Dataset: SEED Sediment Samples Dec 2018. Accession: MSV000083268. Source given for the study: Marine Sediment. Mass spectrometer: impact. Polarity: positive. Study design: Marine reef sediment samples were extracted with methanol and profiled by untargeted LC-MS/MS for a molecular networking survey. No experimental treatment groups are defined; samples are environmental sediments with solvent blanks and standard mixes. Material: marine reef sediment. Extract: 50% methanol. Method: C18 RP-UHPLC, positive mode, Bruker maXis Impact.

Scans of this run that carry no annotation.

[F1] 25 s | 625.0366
{477.989, 5},
{540.006, 12},
{622.029, 100},
{623.032, 17}

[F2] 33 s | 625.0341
{477.989, 4},
{540.006, 11},
{622.028, 100},
{623.031, 17}

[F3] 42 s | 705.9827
{540.005, 5},
{582.020, 5},
{602.022, 19},
{644.008, 100},
{645.019, 13},
{705.980, 42}

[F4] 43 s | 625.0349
{477.989, 5},
{540.006, 12},
{622.029, 100},
{623.032, 18}

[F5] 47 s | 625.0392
{540.006, 11},
{622.029, 100},
{623.032, 18}

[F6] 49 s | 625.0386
{477.990, 5},
{540.006, 12},
{622.029, 100},
{623.032, 18}

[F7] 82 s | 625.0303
{477.989, 4},
{540.006, 12},
{622.029, 100},
{623.032, 18}

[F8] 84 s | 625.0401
{477.988, 4},
{540.007, 12},
{622.029, 100},
{623.032, 18}

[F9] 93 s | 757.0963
{136.073, 13},
{140.067, 6},
{644.008, 100},
{645.013, 18}

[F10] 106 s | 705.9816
{582.025, 5},
{602.024, 12},
{622.032, 6},
{644.010, 100},
{645.017, 14},
{685.999, 5},
{705.980, 33}

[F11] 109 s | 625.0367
{477.990, 4},
{540.006, 11},
{558.017, 4},
{622.029, 100},
{623.032, 19}

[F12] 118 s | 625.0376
{477.990, 5},
{540.006, 12},
{622.029, 100},
{623.031, 19}

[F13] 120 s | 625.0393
{477.989, 4},
{540.006, 11},
{558.016, 4},
{622.029, 100},
{623.032, 18}

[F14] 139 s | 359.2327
{202.105, 6},
{209.164, 5},
{237.144, 20},
{246.149, 100},
{247.151, 6},
{249.156, 13},
{265.123, 19},
{266.123, 4},
{283.133, 12},
{301.143, 9}

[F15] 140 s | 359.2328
{202.104, 7},
{209.165, 4},
{237.144, 19},
{246.149, 100},
{247.151, 8},
{249.157, 14},
{265.122, 21},
{283.133, 15},
{301.143, 10}

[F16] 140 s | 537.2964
{249.156, 4},
{265.122, 20},
{283.131, 13},
{301.144, 14},
{311.127, 100},
{312.131, 15},
{329.138, 49},
{330.141, 9},
{491.291, 18},
{492.291, 7}

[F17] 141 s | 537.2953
{249.156, 8},
{265.123, 14},
{283.133, 13},
{301.143, 9},
{311.127, 100},
{312.133, 9},
{329.139, 38},
{330.144, 6},
{491.292, 16}

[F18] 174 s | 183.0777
{82.979, 4},
{97.970, 10},
{98.975, 13},
{100.991, 72},
{112.992, 7},
{113.037, 4},
{117.039, 15},
{119.001, 18},
{124.991, 18},
{126.044, 17},
{133.019, 4},
{137.011, 7},
{139.052, 34},
{143.001, 14},
{145.017, 100},
{148.057, 5},
{161.065, 19},
{162.064, 4},
{163.028, 44},
{181.041, 5},
{183.078, 8}

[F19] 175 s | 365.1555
{100.993, 6},
{145.017, 13},
{189.043, 31},
{207.054, 10},
{215.061, 4},
{233.069, 26},
{251.080, 15},
{277.094, 20},
{303.109, 4},
{305.155, 18},
{306.165, 6},
{321.122, 17},
{347.165, 4},
{363.162, 95},
{365.155, 100}

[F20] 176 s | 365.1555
{233.068, 4},
{305.157, 41},
{306.159, 6},
{363.164, 100}

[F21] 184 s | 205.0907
{95.026, 5},
{100.991, 52},
{104.031, 6},
{113.035, 5},
{117.039, 19},
{119.001, 17},
{124.991, 8},
{126.044, 20},
{139.052, 54},
{143.001, 11},
{145.017, 100},
{148.055, 6},
{152.060, 5},
{161.065, 59},
{163.028, 56},
{171.031, 5},
{181.037, 14},
{183.078, 29},
{187.029, 7},
{189.043, 91},
{205.091, 9}

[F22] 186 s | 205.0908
{82.981, 6},
{100.991, 51},
{113.038, 5},
{117.039, 17},
{119.003, 16},
{124.993, 6},
{126.044, 14},
{139.052, 41},
{143.000, 7},
{145.017, 100},
{146.024, 6},
{152.062, 5},
{161.063, 41},
{163.029, 44},
{181.037, 11},
{183.076, 26},
{189.043, 67},
{205.089, 17}

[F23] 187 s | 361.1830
{361.181, 100}

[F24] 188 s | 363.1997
{188.920, 3},
{361.183, 70},
{363.199, 100}

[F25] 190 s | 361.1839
{215.142, 3},
{361.183, 100}

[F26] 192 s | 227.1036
{82.981, 5},
{100.991, 43},
{115.007, 4},
{117.039, 7},
{119.002, 13},
{124.991, 5},
{126.043, 12},
{139.051, 36},
{143.001, 9},
{145.017, 100},
{152.059, 7},
{161.065, 48},
{163.027, 57},
{164.031, 4},
{181.038, 8},
{183.078, 21},
{187.028, 5},
{189.043, 77},
{190.047, 6},
{205.091, 22},
{207.054, 33},
{227.103, 14}

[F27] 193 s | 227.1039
{100.109, 7},
{100.991, 45},
{104.030, 5},
{117.038, 12},
{119.000, 7},
{124.991, 8},
{126.044, 17},
{139.052, 26},
{143.001, 8},
{145.017, 100},
{146.020, 5},
{152.058, 8},
{160.057, 5},
{161.064, 34},
{163.028, 47},
{183.077, 16},
{187.029, 8},
{189.043, 93},
{191.047, 4},
{205.091, 16},
{207.053, 41},
{208.055, 4},
{227.105, 10}

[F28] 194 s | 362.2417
{362.241, 100}

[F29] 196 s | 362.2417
{362.241, 100}

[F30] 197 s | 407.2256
{405.209, 81},
{407.225, 100}

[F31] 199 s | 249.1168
{100.991, 35},
{119.001, 15},
{126.044, 12},
{139.051, 24},
{145.017, 100},
{148.056, 6},
{152.059, 9},
{161.064, 44},
{163.028, 48},
{174.072, 10},
{181.039, 12},
{183.078, 30},
{187.029, 6},
{189.044, 100},
{190.047, 6},
{196.086, 7},
{205.091, 27},
{207.054, 55},
{215.058, 5},
{225.066, 4},
{227.104, 35},
{231.054, 6},
{233.070, 90},
{234.071, 7},
{249.117, 32}

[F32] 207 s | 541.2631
{481.259, 18},
{539.266, 100},
{541.264, 18}

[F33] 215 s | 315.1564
{89.059, 6},
{100.990, 11},
{139.052, 16},
{145.017, 43},
{152.059, 8},
{161.064, 25},
{163.028, 24},
{174.072, 18},
{183.078, 15},
{189.043, 64},
{190.046, 5},
{196.085, 24},
{205.091, 10},
{207.054, 36},
{218.098, 15},
{227.104, 11},
{233.070, 99},
{234.072, 7},
{240.111, 11},
{249.116, 10},
{251.080, 27},
{259.086, 9},
{262.125, 5},
{271.129, 17},
{277.096, 46},
{278.100, 7},
{293.142, 34},
{315.156, 100}

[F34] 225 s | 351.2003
{71.048, 4},
{73.029, 10},
{89.060, 100},
{90.063, 8},
{131.069, 7},
{132.990, 4},
{133.087, 45},
{134.090, 5},
{177.112, 19},
{217.104, 9},
{261.124, 4}

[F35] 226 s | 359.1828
{89.060, 81},
{133.085, 63},
{174.072, 32},
{187.038, 31},
{205.058, 25},
{207.055, 47},
{233.068, 65},
{251.082, 31},
{277.097, 35},
{337.168, 30},
{359.184, 100}

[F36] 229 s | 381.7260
{89.059, 66},
{133.088, 44},
{145.018, 25},
{177.113, 27},
{189.043, 100},
{196.084, 36},
{205.090, 28},
{207.057, 32},
{218.097, 46},
{233.069, 74},
{237.047, 37},
{240.113, 31},
{251.083, 20},
{262.125, 21},
{277.095, 55},
{284.138, 31},
{293.142, 20},
{321.122, 34},
{337.169, 21},
{359.182, 44},
{365.147, 35}

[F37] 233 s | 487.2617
{89.060, 1},
{133.084, 3},
{144.074, 1},
{189.045, 2},
{233.070, 2},
{261.131, 2},
{265.081, 1},
{305.158, 2},
{349.183, 2},
{361.179, 1},
{393.210, 3},
{405.213, 2},
{406.217, 1},
{437.235, 3},
{438.231, 2},
{449.226, 2},
{462.239, 3},
{463.251, 1},
{481.262, 2},
{484.254, 22},
{484.753, 13},
{485.258, 5},
{487.261, 100}

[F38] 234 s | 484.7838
{89.061, 59},
{133.085, 51},
{173.079, 23},
{189.042, 29},
{207.051, 34},
{233.069, 34},
{251.078, 34},
{265.081, 28},
{277.096, 50},
{278.106, 22},
{305.158, 39},
{317.160, 33},
{349.185, 71},
{393.204, 41},
{405.213, 28},
{414.698, 26},
{428.233, 37},
{428.732, 23},
{436.215, 50},
{436.714, 28},
{437.236, 65},
{449.232, 40},
{462.244, 100},
{462.744, 25},
{481.257, 36},
{482.266, 29}

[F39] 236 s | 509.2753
{89.060, 3},
{133.084, 2},
{189.042, 1},
{217.108, 1},
{221.137, 1},
{233.069, 2},
{251.080, 2},
{261.131, 1},
{263.082, 2},
{277.097, 2},
{305.161, 1},
{349.184, 2},
{361.184, 1},
{393.210, 2},
{437.238, 3},
{447.236, 1},
{447.735, 1},
{449.239, 2},
{450.245, 1},
{481.267, 3},
{484.249, 2},
{484.764, 1},
{493.261, 2},
{506.267, 15},
{506.770, 9},
{507.264, 4},
{507.771, 1},
{509.274, 100}

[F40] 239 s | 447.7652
{89.060, 78},
{133.085, 100},
{144.075, 21},
{166.087, 19},
{177.116, 35},
{196.088, 16},
{221.140, 27},
{233.069, 43},
{240.117, 26},
{262.122, 22},
{277.097, 15},
{365.159, 14},
{425.222, 25},
{425.719, 20}

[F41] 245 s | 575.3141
{89.060, 1},
{133.084, 2},
{144.076, 1},
{177.113, 1},
{233.068, 1},
{305.155, 1},
{349.186, 1},
{393.209, 1},
{405.213, 1},
{437.238, 2},
{449.237, 1},
{481.266, 2},
{482.267, 1},
{493.259, 1},
{525.289, 2},
{537.296, 1},
{550.294, 1},
{569.313, 1},
{570.324, 1},
{572.304, 10},
{572.808, 6},
{573.310, 3},
{573.807, 1},
{575.314, 100}

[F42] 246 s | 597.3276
{89.060, 2},
{133.087, 2},
{177.110, 1},
{261.130, 1},
{305.156, 1},
{349.182, 1},
{393.210, 1},
{437.238, 1},
{481.261, 2},
{493.264, 1},
{525.288, 1},
{526.288, 1},
{537.285, 1},
{569.312, 1},
{572.309, 1},
{581.310, 1},
{594.319, 10},
{594.820, 6},
{595.320, 4},
{595.823, 1},
{597.327, 100}

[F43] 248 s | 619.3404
{89.060, 1},
{133.085, 1},
{289.943, 1},
{331.953, 2},
{349.184, 1},
{351.959, 2},
{353.956, 1},
{393.970, 5},
{395.966, 1},
{413.977, 3},
{415.972, 3},
{437.237, 1},
{455.988, 4},
{457.985, 2},
{475.995, 4},
{477.989, 7},
{481.262, 2},
{525.287, 2},
{540.006, 19},
{541.009, 2},
{558.016, 6},
{569.313, 1},
{581.315, 1},
{613.342, 1},
{616.333, 9},
{616.834, 5},
{617.335, 3},
{619.341, 100}

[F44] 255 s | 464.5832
{89.059, 58},
{133.087, 54},
{163.030, 14},
{174.072, 14},
{177.111, 19},
{189.041, 18},
{233.072, 34},
{251.081, 22},
{277.097, 22},
{305.161, 20},
{349.184, 15},
{393.207, 39},
{405.207, 25},
{437.239, 21},
{449.235, 27},
{450.241, 18},
{462.913, 100}

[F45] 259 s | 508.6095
{89.061, 8},
{133.085, 13},
{177.112, 7},
{189.040, 5},
{233.071, 3},
{251.079, 3},
{277.096, 8},
{393.212, 4},
{405.210, 3},
{437.238, 4},
{449.231, 4},
{481.259, 4},
{493.262, 4},
{506.602, 64},
{506.938, 36},
{508.610, 100}

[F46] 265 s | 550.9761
{89.060, 67},
{102.068, 10},
{124.080, 9},
{133.086, 100},
{144.077, 8},
{145.087, 11},
{166.090, 18},
{177.112, 56},
{437.244, 14},
{481.264, 26},
{493.261, 12},
{525.289, 23},
{526.288, 9},
{537.279, 8},
{538.286, 7}

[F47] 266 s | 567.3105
{89.060, 6},
{133.085, 14},
{144.077, 3},
{177.111, 6},
{199.094, 2},
{218.101, 2},
{221.138, 2},
{233.072, 5},
{305.160, 2},
{405.212, 2},
{449.235, 3},
{525.285, 13},
{526.288, 2},
{537.289, 3},
{565.307, 24},
{565.639, 27},
{567.310, 100}

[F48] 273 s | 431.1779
{124.937, 13},
{185.115, 4},
{287.063, 12},
{288.065, 1},
{425.160, 1},
{429.156, 1},
{431.178, 100}

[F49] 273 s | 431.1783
{124.937, 19},
{185.115, 6},
{287.063, 15},
{288.066, 1},
{429.153, 1},
{431.178, 100}

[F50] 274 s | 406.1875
{120.966, 5},
{146.981, 18},
{185.116, 100},
{186.117, 6},
{191.005, 8},
{247.072, 17},
{265.080, 84},
{291.094, 9},
{321.141, 16}

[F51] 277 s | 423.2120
{160.995, 5},
{171.098, 100},
{172.103, 5},
{217.061, 39},
{233.053, 5},
{235.072, 9},
{275.102, 58},
{276.102, 13},
{280.227, 9},
{281.050, 9},
{293.114, 30},
{294.114, 8},
{299.058, 6},
{331.215, 5},
{365.165, 15},
{423.215, 34}
